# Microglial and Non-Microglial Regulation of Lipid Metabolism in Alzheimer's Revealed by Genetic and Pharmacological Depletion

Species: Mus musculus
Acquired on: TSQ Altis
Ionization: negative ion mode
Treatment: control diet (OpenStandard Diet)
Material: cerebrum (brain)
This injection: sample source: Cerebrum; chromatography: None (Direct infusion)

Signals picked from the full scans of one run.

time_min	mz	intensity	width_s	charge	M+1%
0.03	570.3	1.1e4	5	-	-
0.05	983.1	1.8e4	7	-	-
0.05	591.4	1.7e4	13	-	-
0.05	937.6	1.7e4	5	-	-
0.05	990.8	1.5e4	5	-	-
0.05	671.5	1.2e4	7	-	-
0.05	618.3	8.1e3	15	-	-
0.07	819.2	2.9e4	6	-	-
0.07	980.9	2.4e4	3	1	72
0.07	916.2	1.7e4	6	-	-
0.07	646.5	1.5e4	7	-	-
0.07	612.2	1.3e4	5	-	-
0.07	586.1	1.2e4	6	-	-
0.07	950.1	1.0e4	3	-	-
0.07	518.0	1.0e4	8	-	-
0.07	558.2	9.4e3	14	-	-
0.07	610.1	7.1e3	5	-	-
0.08	860.6	2.2e4	5	-	-
0.08	828.1	2.0e4	5	-	-
0.08	583.6	2.0e4	5	-	-
0.08	702.5	1.6e4	8	-	-
0.08	692.1	1.5e4	9	-	-
0.08	980.4	1.5e4	11	-	-
0.08	904.0	1.4e4	3	-	-
0.08	843.6	1.3e4	10	-	-
0.08	910.2	1.1e4	4	-	-
0.08	777.9	8.1e3	7	-	-
0.10	737.3	1.9e4	4	-	-
0.10	897.2	1.5e4	32	-	-
0.10	991.3	1.5e4	5	-	-
0.10	643.1	1.3e4	9	-	-
0.10	688.6	1.3e4	9	-	-
0.10	759.8	1.2e4	10	-	-
0.10	644.1	1.1e4	5	-	-
0.10	805.0	1.1e4	7	-	-
0.10	705.9	1.0e4	4	-	-
0.10	636.4	9.6e3	5	-	-
0.12	807.5	3.2e4	5	-	-
0.12	880.5	3.0e4	12	-	-
0.12	848.5	3.0e4	5	-	-
0.12	906.6	2.7e4	18	-	-
0.12	931.2	2.3e4	9	-	-
0.12	557.0	1.9e4	4	-	-
0.12	984.4	1.9e4	10	-	-
0.12	839.8	1.9e4	6	-	-
0.12	912.6	1.8e4	5	-	-
0.12	793.7	1.6e4	9	-	-
0.12	688.2	1.5e4	11	-	-
0.12	666.9	1.5e4	4	-	-
0.12	664.9	1.5e4	8	-	-
0.12	631.1	1.5e4	10	-	-
0.12	695.2	1.5e4	11	1	65
0.12	872.6	1.4e4	8	-	-
0.12	998.1	1.4e4	10	-	-
0.12	555.1	1.1e4	11	-	-
0.12	632.7	1.0e4	8	-	-
0.12	911.7	1.0e4	7	-	-
0.12	514.4	9.8e3	8	-	-
0.12	634.5	8.3e3	7	-	-
0.13	766.5	3.2e4	13	-	-
0.13	789.6	3.1e4	29	-	-
0.13	935.3	3.1e4	7	-	-
0.13	822.8	2.2e4	30	-	-
0.13	936.8	2.1e4	6	-	-
0.13	757.4	2.0e4	8	-	-
0.13	914.1	2.0e4	11	-	-
0.13	826.6	2.0e4	7	-	-
0.13	824.2	2.0e4	11	-	-
0.13	956.6	1.8e4	21	-	-
0.13	747.3	1.7e4	8	-	-
0.13	929.0	1.6e4	17	-	-
0.13	920.5	1.6e4	18	-	-
0.13	699.0	1.6e4	7	-	-
0.13	587.2	1.6e4	17	-	-
0.13	515.5	1.6e4	10	-	-
0.13	725.3	1.5e4	8	-	-
0.13	867.3	1.5e4	8	-	-
0.13	539.2	1.5e4	19	-	-
0.13	734.5	1.5e4	9	-	-
0.13	776.9	1.5e4	16	-	-
0.13	772.9	1.4e4	6	-	-
0.13	990.2	1.4e4	10	-	-
0.13	567.6	1.4e4	6	-	-
0.13	801.7	1.3e4	17	-	-
0.13	612.4	1.3e4	4	-	-
0.13	624.9	1.3e4	7	-	-
0.13	669.9	1.1e4	7	-	-
0.13	581.6	1.0e4	5	-	-
0.13	629.8	9.7e3	7	-	-
0.13	661.6	7.0e3	8	-	-
0.15	967.0	2.6e4	5	-	-
0.15	709.9	2.2e4	8	-	-
0.15	873.5	2.0e4	7	-	-
0.15	962.3	2.0e4	5	-	-
0.15	940.3	1.9e4	16	-	-
0.15	727.2	1.9e4	8	-	-
0.15	850.4	1.8e4	7	-	-
0.15	676.2	1.7e4	6	-	-
0.15	532.5	1.6e4	6	-	-
0.15	958.3	1.5e4	16	-	-
0.15	530.2	1.5e4	12	-	-
0.15	926.9	1.5e4	8	-	-
0.15	517.2	1.4e4	16	-	-
0.15	925.7	1.4e4	15	-	-
0.15	647.4	1.4e4	30	-	-
0.15	622.3	1.3e4	16	-	-
0.15	669.3	1.3e4	20	-	-
0.15	549.8	1.3e4	9	-	-
0.15	600.1	1.3e4	6	-	-
0.15	620.1	1.2e4	9	-	-
0.15	707.4	1.2e4	16	-	-
0.15	731.4	9.1e3	7	-	-
0.15	617.0	8.0e3	9	-	-
0.17	844.8	4.6e4	29	-	-
0.17	788.7	3.8e4	12	-	-
0.17	769.4	3.4e4	4	-	-
0.17	774.7	3.3e4	21	-	-
0.17	837.6	3.2e4	14	-	-
0.17	887.6	3.0e4	29	-	-
0.17	978.6	2.3e4	10	-	-
0.17	966.3	2.3e4	4	-	-
0.17	529.2	2.2e4	5	-	-
0.17	712.3	2.2e4	10	-	-
0.17	874.1	2.2e4	6	1	78
0.17	535.1	2.2e4	6	-	-
0.17	971.5	2.1e4	16	-	-
0.17	781.5	2.0e4	7	-	-
0.17	974.3	1.9e4	16	-	-
0.17	738.3	1.8e4	8	-	-
0.17	823.7	1.8e4	16	-	-
0.17	621.3	1.8e4	8	-	-
0.17	633.3	1.8e4	6	-	-
0.17	750.2	1.8e4	6	-	-
0.17	680.4	1.8e4	27	-	-
0.17	673.4	1.7e4	11	-	-
0.17	543.2	1.7e4	15	-	-
0.17	992.4	1.6e4	17	1	80
0.17	513.2	1.6e4	5	-	-
0.17	828.9	1.6e4	5	-	-
0.17	635.4	1.5e4	15	-	-
0.17	998.6	1.5e4	5	-	-
0.17	571.1	1.4e4	7	-	-
0.17	579.3	1.3e4	32	-	-
0.17	675.5	1.2e4	16	-	-
0.17	758.0	1.1e4	8	-	-
0.17	660.3	9.5e3	13	-	-
0.18	810.5	3.5e4	28	-	-
0.18	663.2	2.9e4	28	1	51
0.18	934.4	2.8e4	3	-	-
0.18	799.0	2.6e4	15	-	-
0.18	895.6	2.3e4	12	-	-
0.18	881.3	2.2e4	11	-	-
0.18	812.6	2.2e4	28	-	-
0.18	746.6	2.2e4	7	-	-
0.18	820.9	2.1e4	10	-	-
0.18	959.5	1.9e4	5	-	-
0.18	703.2	1.9e4	28	-	-
0.18	523.1	1.8e4	10	-	-
0.18	677.0	1.8e4	26	-	-
0.18	968.4	1.8e4	7	-	-
0.18	913.1	1.8e4	5	-	-
0.18	611.2	1.8e4	13	-	-
0.18	691.2	1.7e4	21	-	-
0.18	633.1	1.6e4	13	1	59
0.18	672.7	1.6e4	35	-	-
0.18	573.4	1.6e4	7	-	-
0.18	814.4	1.5e4	19	-	-
0.18	853.8	1.5e4	7	-	-
0.18	637.3	1.4e4	6	1	52
0.18	563.2	1.4e4	14	-	-
0.18	575.1	1.4e4	10	-	-
0.18	593.1	1.4e4	6	-	-
0.18	695.4	1.4e4	27	1	70
0.18	988.7	1.3e4	14	-	-
0.18	614.3	1.3e4	5	-	-
0.18	627.4	1.3e4	7	-	-
0.18	638.5	1.3e4	5	-	-
0.18	552.3	1.2e4	27	-	-
0.18	642.3	1.1e4	17	-	-
0.18	505.3	1.1e4	6	-	-
0.18	507.0	1.0e4	9	-	-
0.18	754.6	1.0e4	5	-	-
0.18	644.6	9.8e3	7	-	-
0.18	652.3	8.7e3	7	-	-
0.20	834.6	1.9e5	33	1	51
0.20	883.2	3.1e4	15	-	-
0.20	994.3	2.9e4	5	1	50
0.20	999.5	2.8e4	4	-	-
0.20	778.6	2.7e4	29	-	-
0.20	923.3	2.7e4	12	-	-
0.20	952.6	2.6e4	5	1	86
0.20	904.6	2.6e4	12	1	71
0.20	850.8	2.5e4	24	-	-
0.20	781.0	2.5e4	12	-	-
0.20	950.8	2.4e4	7	-	-
0.20	907.6	2.2e4	29	1	78
0.20	601.2	2.2e4	6	-	-
0.20	925.3	2.2e4	20	-	-
0.20	800.4	2.1e4	12	-	-
0.20	595.2	2.1e4	5	-	-
